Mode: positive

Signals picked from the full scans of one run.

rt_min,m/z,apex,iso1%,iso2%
17.63,733.551,1.0e2,-,-
17.63,722.637,9.3e1,-,-
17.63,577.395,8.3e1,-,-
17.63,442.335,4.8e1,-,-
17.64,595.484,1.4e2,-,-
17.64,639.665,8.8e1,-,-
17.64,720.721,6.9e1,-,-
17.65,645.600,1.7e2,-,-
17.65,678.676,1.7e2,56,-
17.65,721.488,1.2e2,57,-
17.65,695.590,9.6e1,-,-
17.65,694.605,9.0e1,-,-
17.65,505.328,5.9e1,-,-
17.66,421.356,1.7e2,-,-
17.66,587.389,1.4e2,-,-
17.66,705.524,1.0e2,-,-
17.66,706.710,1.0e2,-,-
17.66,471.366,8.8e1,-,-
17.66,731.569,6.6e1,-,-
17.67,596.506,1.9e2,-,-
17.67,682.608,1.6e2,-,-
17.67,556.579,9.5e1,-,-
17.67,689.674,9.1e1,-,-
17.67,489.336,8.9e1,-,-
17.67,1026.898,5.2e1,-,-
17.67,584.617,1.2e2,-,-
17.67,719.564,9.2e1,-,-
17.67,689.684,8.3e1,-,-
17.67,744.583,5.8e1,-,-
17.68,643.576,1.8e2,-,-
17.68,641.561,1.8e2,-,-
17.68,513.422,1.6e2,-,-
17.68,486.403,1.5e2,-,-
17.68,669.577,1.2e2,-,-
17.68,732.567,9.4e1,-,-
17.68,444.351,8.9e1,-,-
17.68,418.336,7.9e1,-,-
17.68,805.617,6.4e1,-,-
17.68,647.482,6.2e1,-,-
17.69,627.547,1.8e2,-,-
17.69,611.626,1.5e2,-,-
17.69,663.653,1.5e2,-,-
17.69,702.681,1.4e2,-,-
17.69,583.483,1.4e2,-,-
17.69,673.642,1.1e2,-,-
17.69,666.578,1.0e2,-,-
17.69,398.367,9.8e1,-,-
17.69,738.638,7.9e1,-,-
17.69,921.731,5.9e1,-,-
17.70,631.586,1.9e2,-,-
17.70,434.372,1.6e2,-,-
17.70,425.384,1.3e2,-,-
17.70,380.329,1.1e2,-,-
17.70,383.340,9.5e1,-,-
17.70,704.536,8.9e1,-,-
17.70,428.421,8.6e1,-,-
17.70,717.567,8.5e1,-,-
17.71,501.421,1.8e2,-,-
17.71,569.476,1.7e2,-,-
17.71,435.372,1.5e2,-,-
17.71,460.390,1.4e2,-,-
17.71,554.462,1.4e2,-,-
17.71,700.666,1.4e2,-,-
17.71,730.717,8.6e1,-,-
17.71,570.601,8.6e1,-,-
17.71,759.591,6.8e1,-,-
17.71,773.613,6.0e1,-,-
17.72,488.419,1.8e2,-,-
17.72,448.386,1.7e2,-,-
17.72,422.373,1.6e2,-,-
17.72,474.404,1.6e2,-,-
17.72,624.530,1.2e2,-,-
17.72,403.303,6.5e1,-,-
17.72,907.731,6.3e1,-,-
17.72,416.322,5.6e1,-,-
17.72,816.635,5.6e1,-,-
17.72,603.563,1.9e2,-,-
17.72,688.667,1.9e2,-,-
17.72,409.354,1.9e2,-,-
17.72,447.366,1.8e2,-,-
17.72,641.548,1.6e2,-,-
17.72,437.384,1.5e2,-,-
17.72,661.641,1.5e2,-,-
17.72,611.509,1.3e2,-,-
17.72,426.403,1.3e2,-,-
17.72,675.660,1.2e2,-,-
17.72,455.438,1.1e2,-,-
17.72,639.651,1.1e2,-,-
17.72,581.477,1.0e2,-,-
17.72,499.499,9.5e1,-,-
17.72,747.571,8.8e1,-,-
17.72,514.536,7.8e1,-,-
17.73,449.383,1.8e2,-,-
17.73,696.615,1.6e2,-,-
17.73,715.621,1.2e2,-,-
17.73,527.530,1.2e2,-,-
17.73,716.698,1.2e2,-,-
17.73,412.388,1.1e2,-,-
17.73,691.687,1.1e2,-,-
17.73,442.432,1.0e2,-,-
17.73,745.592,7.9e1,-,-
17.74,652.671,2.0e2,-,-
17.74,498.406,1.9e2,-,-
17.74,668.607,1.8e2,-,-
17.74,513.422,1.7e2,-,-
17.74,397.351,1.7e2,-,-
17.74,469.443,1.5e2,-,-
17.74,541.449,1.4e2,-,-
17.74,597.619,1.4e2,-,-
17.74,665.668,1.3e2,-,-
17.74,393.321,1.2e2,-,-
17.74,625.526,1.1e2,-,-
17.74,724.651,8.9e1,-,-
17.74,368.315,8.2e1,-,-
17.74,392.322,7.0e1,-,-
17.75,657.574,2.0e2,-,-
17.75,649.639,1.9e2,-,-
17.75,467.429,1.9e2,-,-
17.75,637.642,1.8e2,-,-
17.75,613.540,1.6e2,-,-
17.75,448.390,1.6e2,-,-
17.75,666.682,1.5e2,-,-
17.75,596.495,1.5e2,-,-
17.75,582.487,1.2e2,-,-
17.75,719.551,1.0e2,-,-
17.75,525.407,9.6e1,-,-
17.75,354.296,7.7e1,-,-
17.75,703.691,7.1e1,-,-
17.75,322.299,6.4e1,-,-
17.76,485.390,1.8e2,-,-
17.76,436.391,1.8e2,-,-
17.76,597.498,1.7e2,-,-
17.76,617.580,1.6e2,-,-
17.76,443.338,1.6e2,-,-
17.76,429.324,1.3e2,-,-
17.76,710.629,1.3e2,-,-
17.76,689.535,1.2e2,-,-
17.76,906.727,1.1e2,65,-
17.76,441.329,9.5e1,-,-
17.76,565.446,8.3e1,-,-
17.76,921.714,7.3e1,-,-
17.76,925.714,7.2e1,-,-
17.76,790.597,6.5e1,-,-
17.76,352.304,6.0e1,-,-
17.77,678.678,1.9e2,52,-
17.77,654.579,1.9e2,-,-
17.77,498.400,1.8e2,-,-
17.77,435.368,1.7e2,-,-
17.77,437.387,1.7e2,-,-
17.77,366.325,1.6e2,-,-
17.77,726.640,1.5e2,-,-
17.77,704.697,1.4e2,53,76
17.77,500.422,1.4e2,-,-
17.77,471.374,1.4e2,-,-
17.77,527.539,1.1e2,-,-
17.77,432.355,1.0e2,-,-
17.77,511.409,9.9e1,-,-
17.77,217.110,9.9e1,-,-
17.77,444.355,8.9e1,-,-
17.77,430.334,7.5e1,-,-
17.77,923.721,7.3e1,-,-
17.77,927.730,7.1e1,-,-
17.78,453.414,1.9e2,-,-
17.78,411.369,1.6e2,-,-
17.78,655.570,1.4e2,-,-
17.78,417.317,1.3e2,-,-
17.78,541.551,1.3e2,-,-
17.78,540.441,1.2e2,-,-
17.78,335.282,1.1e2,-,-
17.78,542.563,1.1e2,-,-
17.78,711.620,1.0e2,-,-
17.78,379.309,1.0e2,-,-
17.78,747.581,8.8e1,-,-
17.78,381.330,8.8e1,-,-
17.78,744.597,8.5e1,-,-
17.78,690.529,7.4e1,-,-
17.78,527.433,1.9e2,-,-
17.78,449.388,1.8e2,-,-
17.78,501.415,1.7e2,-,-
17.78,423.362,1.7e2,-,-
17.78,460.384,1.4e2,-,-
17.79,569.590,1.2e2,-,-
17.80,659.631,1.3e2,-,-
17.80,482.829,1.1e2,-,-
17.81,111.526,1.9e2,-,-
17.81,421.801,1.3e2,-,-
17.81,100.016,1.2e2,-,-
17.81,113.021,1.2e2,-,-
17.82,115.972,1.6e2,-,-
17.82,326.885,1.2e2,-,-
17.83,196.001,7.9e1,-,-
17.83,165.991,6.7e1,-,-
17.83,137.971,6.2e1,-,-
17.84,169.985,1.2e2,-,-
17.84,199.989,1.1e2,-,-
17.84,279.865,8.7e1,-,-
17.84,170.974,7.7e1,-,-
17.85,163.998,6.1e1,-,-
17.85,127.972,3.5e1,-,-
17.86,241.891,9.9e1,-,-
17.86,112.965,6.1e1,-,-
17.86,272.899,3.9e1,-,-
17.87,277.869,1.5e2,-,-
17.87,130.014,8.5e1,-,-
17.87,140.964,6.0e1,-,-
17.88,153.958,1.6e2,-,-
17.88,156.976,1.1e2,-,-
17.88,155.994,6.8e1,-,-
17.88,305.882,6.4e1,-,-
17.88,201.005,5.8e1,-,-
17.88,176.976,4.1e1,-,-
17.89,110.524,1.1e2,-,-
17.89,254.864,7.6e1,-,-
17.89,102.018,5.0e1,-,-
17.89,253.848,3.8e1,-,-
17.89,151.958,2.0e2,-,-
17.89,297.886,1.5e2,-,-
17.89,242.896,4.2e1,-,-
17.89,129.964,4.0e1,-,-
17.90,296.877,8.4e1,-,-
17.90,125.968,7.0e1,-,-
17.91,153.006,5.8e1,-,-
17.91,359.812,4.0e1,-,-
17.92,299.900,1.9e2,-,-
17.92,139.970,1.8e2,-,-
17.92,408.791,1.7e2,-,-
17.92,171.998,1.3e2,-,-
17.92,275.891,1.3e2,-,-
17.92,288.894,8.0e1,-,-
17.92,298.892,6.4e1,-,-
17.92,406.791,5.4e1,-,-
17.92,305.890,5.2e1,-,-
17.92,105.969,4.5e1,-,-
17.92,525.707,4.5e1,-,-
17.92,312.892,4.1e1,-,-
17.93,142.967,1.7e2,-,-
17.93,131.978,4.1e1,-,-
17.93,176.980,3.7e1,-,-
17.94,159.974,1.9e2,-,-
17.94,303.890,1.5e2,-,-
17.94,480.723,9.0e1,-,-
17.94,328.899,7.0e1,-,-
17.94,180.997,5.9e1,-,-
17.94,262.878,4.4e1,-,-
17.94,406.797,4.9e1,-,-
17.95,147.974,1.4e2,-,-
17.95,109.024,4.3e1,-,-
17.95,247.874,3.5e1,-,-
17.96,509.715,6.1e1,-,-
17.97,263.873,6.7e1,-,-
17.97,525.719,3.5e1,-,-
17.98,285.896,9.5e1,-,-
17.99,114.971,1.3e2,-,-
17.99,259.896,1.3e2,-,-
17.99,247.949,6.5e1,-,-
17.99,481.729,4.9e1,-,-
17.99,131.979,4.4e1,-,-
17.99,328.908,3.8e1,-,-
17.99,230.887,3.4e1,-,-
18.00,143.050,3.5e1,-,-
18.00,363.794,1.6e2,-,-
18.00,184.990,8.6e1,-,-
18.00,318.799,7.4e1,-,-
18.00,481.722,4.3e1,-,-
18.01,247.869,4.4e1,-,-
18.03,180.993,3.7e1,-,-
18.05,125.971,4.5e1,-,-
18.06,115.973,7.8e1,-,-
18.06,143.967,7.8e1,-,-
18.09,276.903,6.2e1,-,-
18.17,259.899,4.7e1,-,-
18.17,145.934,4.6e1,-,-
18.17,140.961,3.6e1,-,-
18.19,263.872,4.4e1,-,-
18.22,112.961,4.2e1,-,-
18.26,145.938,4.4e1,-,-
18.28,258.889,9.7e1,-,-
18.29,115.970,3.4e1,-,-
18.41,258.890,6.5e1,-,-
18.45,139.966,5.7e1,-,-
18.45,135.953,3.5e1,-,-
18.49,143.963,5.1e1,-,-
18.49,145.939,5.1e1,-,-
18.56,139.967,5.0e1,-,-
18.58,258.890,3.9e1,-,-
18.60,139.970,3.9e1,-,-
18.61,145.939,5.9e1,-,-
18.65,186.966,3.9e1,-,-
18.66,246.870,5.0e1,-,-
18.66,142.966,4.7e1,-,-
18.71,145.935,4.6e1,-,-
18.78,146.941,5.4e1,-,-
18.79,135.950,6.7e1,-,-
18.93,145.935,5.6e1,-,-
19.12,145.935,5.3e1,-,-
19.14,135.950,9.2e1,-,-
19.26,130.971,5.3e1,-,-
19.27,145.942,6.0e1,-,-
19.29,128.955,5.2e1,-,-
19.44,128.953,4.3e1,-,-
